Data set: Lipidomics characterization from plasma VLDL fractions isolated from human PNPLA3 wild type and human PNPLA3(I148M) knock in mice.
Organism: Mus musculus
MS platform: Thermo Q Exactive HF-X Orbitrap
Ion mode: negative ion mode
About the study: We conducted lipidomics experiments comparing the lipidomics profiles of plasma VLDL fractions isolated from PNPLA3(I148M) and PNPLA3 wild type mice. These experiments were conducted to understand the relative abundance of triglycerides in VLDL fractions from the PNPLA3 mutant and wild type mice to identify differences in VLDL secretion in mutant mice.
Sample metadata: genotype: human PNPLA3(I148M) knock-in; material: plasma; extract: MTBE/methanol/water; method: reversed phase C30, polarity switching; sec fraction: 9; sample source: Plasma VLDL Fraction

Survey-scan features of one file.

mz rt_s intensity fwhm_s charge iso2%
287.099 1367 2.8e5 14 - -
483.443 1367 2.5e5 11 - -
413.091 1367 2.3e5 28 - -
663.668 1368 2.2e5 14 - -
280.940 1368 2.1e6 12 - -
253.145 1369 2.8e5 224 - -
688.958 1371 2.8e5 54 - -
426.968 1372 4.2e6 149 1 -
249.006 1372 3.0e5 15 - -
543.027 1372 2.9e5 148 - -
248.898 1376 7.0e5 7 - -
248.942 1384 2.9e5 20 - -
249.002 1387 3.1e5 11 - -
557.834 1390 3.8e5 13 - -
428.964 1391 2.4e5 42 - -
555.499 1392 1.0e6 227 - -
249.046 1393 8.2e5 5 - -
248.944 1395 2.7e5 10 - -
249.007 1395 2.5e5 11 - -
248.901 1397 8.5e5 15 - -
797.604 1402 2.5e5 35 - -
248.940 1403 2.8e5 9 - -
249.002 1409 2.8e5 9 - -
499.436 1412 9.8e5 209 - -
248.905 1413 4.0e5 9 - -
249.006 1413 3.2e5 10 - -
584.534 1418 4.3e5 207 - -
249.045 1419 8.7e5 19 - -
248.940 1423 2.7e5 10 - -
248.898 1424 7.5e5 22 - -
249.002 1424 3.1e5 9 - -
248.950 1425 2.2e5 12 - -
457.389 1425 2.4e5 159 - -
485.421 1432 3.8e5 205 - -
248.945 1432 3.2e5 10 - -
248.950 1438 2.2e5 14 - -
249.006 1439 3.2e5 13 - -
248.905 1440 5.9e5 23 - -
249.046 1443 8.6e5 20 - -
248.941 1443 3.3e5 10 - -
813.599 1446 3.3e5 148 - -
557.834 1447 2.7e5 5 - -
751.718 1454 2.9e5 50 - -
249.045 1455 8.7e5 24 - -
516.919 1455 2.6e5 197 - -
248.898 1456 7.2e5 11 - -
249.002 1459 3.0e5 12 - -
500.439 1465 3.7e5 194 - -
541.483 1467 3.4e5 74 - -
248.949 1467 2.4e5 28 - -
248.897 1469 5.6e5 6 - -
248.901 1472 8.8e5 61 - -
248.905 1474 5.6e5 10 - -
556.502 1474 4.4e5 219 - -
249.006 1474 3.5e5 20 - -
248.945 1474 3.0e5 11 - -
249.049 1477 7.7e5 17 - -
569.514 1480 2.5e5 188 - -
527.467 1481 1.3e6 222 - -
248.905 1481 6.2e5 12 - -
248.897 1485 5.5e5 13 - -
248.944 1486 2.5e5 8 - -
212.979 1487 2.3e5 93 - -
506.897 1487 2.2e5 82 - -
249.042 1492 6.8e5 28 - -
513.452 1495 3.5e5 186 - -
557.834 1495 2.3e5 9 - -
248.941 1497 3.0e5 11 - -
248.905 1502 6.5e5 14 - -
528.470 1502 5.4e5 205 - -
230.986 1502 3.1e5 157 - -
249.005 1503 2.7e5 3 - -
249.002 1508 3.3e5 24 - -
248.940 1508 3.1e5 7 - -
248.897 1509 7.1e5 24 - -
550.880 1509 2.2e5 152 - -
229.044 1517 8.3e6 158 - -
249.006 1517 2.5e5 9 - -
201.099 1518 4.1e5 13 - -
251.092 1519 6.5e5 5 - -
287.099 1519 2.8e5 15 - -
329.108 1520 9.3e6 8 1 2
299.098 1520 6.1e5 8 - -
367.135 1520 5.3e5 10 - -
231.110 1520 4.2e5 6 - -
215.115 1521 4.2e6 7 1 -
261.121 1521 3.0e6 7 1 -
588.899 1521 5.2e5 6 - -
656.887 1521 3.4e5 5 - -
299.148 1521 2.4e5 9 - -
316.948 1522 2.2e6 6 1 -
452.924 1522 1.0e6 6 1 -
427.156 1522 8.2e5 7 1 -
313.163 1522 5.4e5 5 - -
359.169 1522 4.8e5 6 - -
375.164 1522 3.6e5 7 - -
430.928 1522 2.4e5 7 - -
343.174 1523 7.8e5 5 - -
457.167 1523 7.7e5 6 1 -
329.158 1523 7.3e5 6 1 -
